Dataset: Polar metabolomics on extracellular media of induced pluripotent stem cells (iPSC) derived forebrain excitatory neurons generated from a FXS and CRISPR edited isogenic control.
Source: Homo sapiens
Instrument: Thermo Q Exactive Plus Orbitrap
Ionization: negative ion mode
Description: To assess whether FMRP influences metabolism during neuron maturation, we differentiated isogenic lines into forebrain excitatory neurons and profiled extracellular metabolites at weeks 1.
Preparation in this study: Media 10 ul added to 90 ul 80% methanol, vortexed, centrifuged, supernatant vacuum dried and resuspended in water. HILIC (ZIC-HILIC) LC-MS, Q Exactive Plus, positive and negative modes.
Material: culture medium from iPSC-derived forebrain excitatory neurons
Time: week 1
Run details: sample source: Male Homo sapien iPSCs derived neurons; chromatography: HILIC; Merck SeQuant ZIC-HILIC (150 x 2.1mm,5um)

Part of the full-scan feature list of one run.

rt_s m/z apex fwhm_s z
360 94.979 2.1e6 13 -
360 120.056 7.3e5 36 1
360 130.040 6.8e5 9 1
360 76.969 5.0e5 77 -
361 122.035 8.0e5 23 1
361 136.051 7.4e5 4 1
361 92.024 6.7e5 20 -
361 124.050 5.2e5 27 -
361 149.046 5.0e5 23 -
361 214.073 2.7e5 29 -
361 497.173 3.5e6 10 1
361 411.057 3.8e5 10 1
362 114.055 8.2e5 14 -
364 322.069 9.8e5 9 -
364 463.164 5.5e5 10 1
367 166.053 7.1e5 34 -
367 146.045 4.6e5 14 -
367 225.064 3.3e5 16 1
370 137.035 7.8e5 17 1
370 93.045 4.4e5 13 -
370 278.125 3.7e5 13 1
375 109.039 1.3e6 6 -
375 91.029 8.3e5 10 -
380 166.053 9.3e5 13 -
381 174.076 4.2e5 22 -
383 126.935 4.0e5 14 -
384 166.053 9.7e5 12 -
386 145.051 1.6e6 9 -
390 151.025 5.1e5 14 -
391 109.040 1.9e6 16 -
391 91.029 8.4e5 10 -
393 76.969 6.1e5 22 -
394 186.113 6.6e5 47 1
394 230.103 4.4e5 46 -
394 116.066 4.3e5 10 -
396 116.066 4.2e5 9 -
397 106.040 8.5e6 33 -
397 145.051 2.0e6 29 -
397 91.029 1.2e6 23 -
397 166.053 9.1e5 26 1
397 130.040 9.0e5 17 -
397 92.024 7.6e5 19 -
397 82.028 7.0e5 24 -
398 116.071 7.1e7 17 1
398 117.074 3.9e6 17 1
398 132.056 2.3e6 7 -
400 128.071 6.8e5 11 -
401 89.023 1.4e6 11 -
401 111.019 3.1e5 72 -
403 106.980 5.2e5 72 -
403 80.964 4.8e5 74 -
403 116.074 3.2e5 14 -
404 122.975 1.0e6 59 -
404 130.040 6.4e5 7 -
406 172.061 3.8e6 20 1
406 115.058 1.6e6 6 1
406 132.056 1.6e6 10 -
406 306.120 9.9e5 15 1
406 76.969 7.2e5 7 -
407 340.104 7.9e5 16 1
407 168.033 2.9e5 13 -
408 170.996 3.4e5 80 -
410 114.050 4.4e5 10 -
411 93.033 5.4e5 213 -
411 152.001 3.4e5 34 -
413 114.050 7.0e5 7 -
413 169.097 4.4e5 28 -
413 116.059 4.1e5 6 -
413 146.965 2.7e5 36 -
414 109.040 1.6e6 23 -
414 237.124 8.1e5 50 -
414 136.051 6.2e5 19 -
414 202.048 5.6e5 21 -
414 112.039 4.2e5 10 -
416 114.055 9.3e7 14 1
416 115.058 5.3e6 13 1
416 94.979 2.9e6 75 -
417 180.066 1.2e7 14 1
417 383.123 1.3e6 11 1
417 265.044 5.0e5 13 1
417 186.086 4.9e5 13 -
418 89.023 1.3e6 4 -
420 216.099 1.7e7 16 1
420 419.155 4.8e5 11 1
420 198.088 3.4e5 14 -
420 115.052 2.9e5 7 -
423 301.077 6.6e5 14 -
423 455.188 3.0e5 10 1
427 166.053 6.8e5 10 -
433 237.091 4.5e6 3 1
433 146.965 7.5e5 6 -
433 322.069 7.4e5 3 -
433 172.957 5.7e5 19 -
434 166.053 8.2e5 7 -
434 216.089 2.7e5 50 -
437 135.029 2.4e6 13 1
439 166.053 8.5e5 7 -
440 130.040 5.7e5 22 1
441 132.056 1.6e6 49 -
441 109.040 1.3e6 64 -
441 91.029 7.6e5 42 1
441 121.051 7.0e5 23 -
443 89.023 1.5e6 45 -
443 78.917 3.1e5 6 -
452 80.915 6.4e5 14 -
452 78.918 5.6e5 14 -
452 134.046 5.2e5 38 -
452 191.055 5.2e5 9 1
453 135.029 2.0e6 10 1
453 165.040 5.7e5 12 -
453 197.807 4.1e5 29 -
453 293.176 3.1e5 24 1
453 195.810 2.9e5 28 -
454 130.086 5.0e6 12 -
454 208.934 1.6e6 19 -
454 210.931 7.1e5 17 -
454 330.919 2.9e5 16 -
456 163.839 1.5e6 13 -
456 132.885 1.4e6 6 -
456 378.152 7.0e5 10 1
456 312.909 3.6e5 14 1
457 292.104 6.5e6 10 1
457 128.891 3.4e6 6 -
457 162.842 1.9e6 16 -
457 92.927 1.5e6 9 -
457 232.924 1.0e6 13 -
457 286.912 7.9e5 14 -
457 288.909 3.8e5 13 -
457 172.957 3.3e5 16 -
457 198.954 3.1e5 14 -
459 164.839 1.8e6 16 -
459 80.964 5.6e5 82 -
459 168.831 3.1e5 16 -
460 130.888 4.4e6 10 1
460 96.968 1.6e6 17 -
460 94.924 1.2e6 12 -
460 98.966 6.3e5 17 -
460 146.866 4.8e5 10 -
460 129.892 4.8e5 10 -
460 144.869 4.2e5 12 -
460 155.910 2.8e5 16 -
460 134.883 2.7e5 10 -
462 166.834 7.6e5 16 -
462 167.833 5.0e5 19 -
462 246.057 3.0e5 16 1
463 163.839 1.7e6 7 -
463 165.836 1.6e6 20 -
463 128.034 5.1e5 14 -
463 379.115 4.1e5 9 1
463 280.104 4.2e6 12 1
463 285.046 8.7e5 12 1
465 217.048 1.2e7 14 1
465 181.071 2.2e6 16 1
465 160.061 1.4e6 12 1
465 126.935 4.5e5 108 -
465 207.068 3.3e5 12 -
466 134.894 5.0e5 29 -
466 132.867 3.1e5 33 -
466 170.832 2.9e5 28 -
467 142.050 4.5e5 35 -
470 89.023 1.4e6 17 -
473 215.032 1.0e7 14 1
473 176.009 5.0e5 12 -
476 132.056 1.6e6 16 -
476 136.051 5.9e5 17 -
476 130.040 5.7e5 6 1
476 120.056 4.8e5 9 -
476 149.046 2.7e5 14 -
476 300.130 3.7e5 10 -
479 130.086 5.2e6 71 -
479 74.023 3.7e6 9 1
479 259.091 2.3e6 10 -
479 306.100 4.6e5 14 -
480 118.050 4.8e7 13 1
480 298.115 7.2e6 13 1
480 72.008 6.6e5 11 -
480 203.028 3.9e5 11 -
480 237.091 2.7e5 27 -
483 165.040 1.2e6 14 1
483 290.088 2.8e5 13 -
486 132.056 1.4e6 19 -
486 76.969 5.5e5 7 -
486 295.103 4.9e5 10 1
488 130.050 2.2e6 13 1
488 118.040 6.9e5 13 -
489 88.039 3.2e6 7 -
489 310.115 4.7e5 12 1
490 176.043 3.2e5 13 -
491 331.114 5.0e5 14 1
492 179.055 6.3e5 26 1
492 110.071 2.7e5 20 -
493 154.061 2.0e7 20 1
493 88.039 3.7e6 10 1
493 89.023 1.4e6 46 -
493 136.051 5.5e5 12 -
493 93.044 4.6e5 20 -
493 71.012 3.8e5 27 -
493 101.023 3.7e5 23 -
493 137.035 3.6e5 37 -
493 334.126 3.4e5 15 1
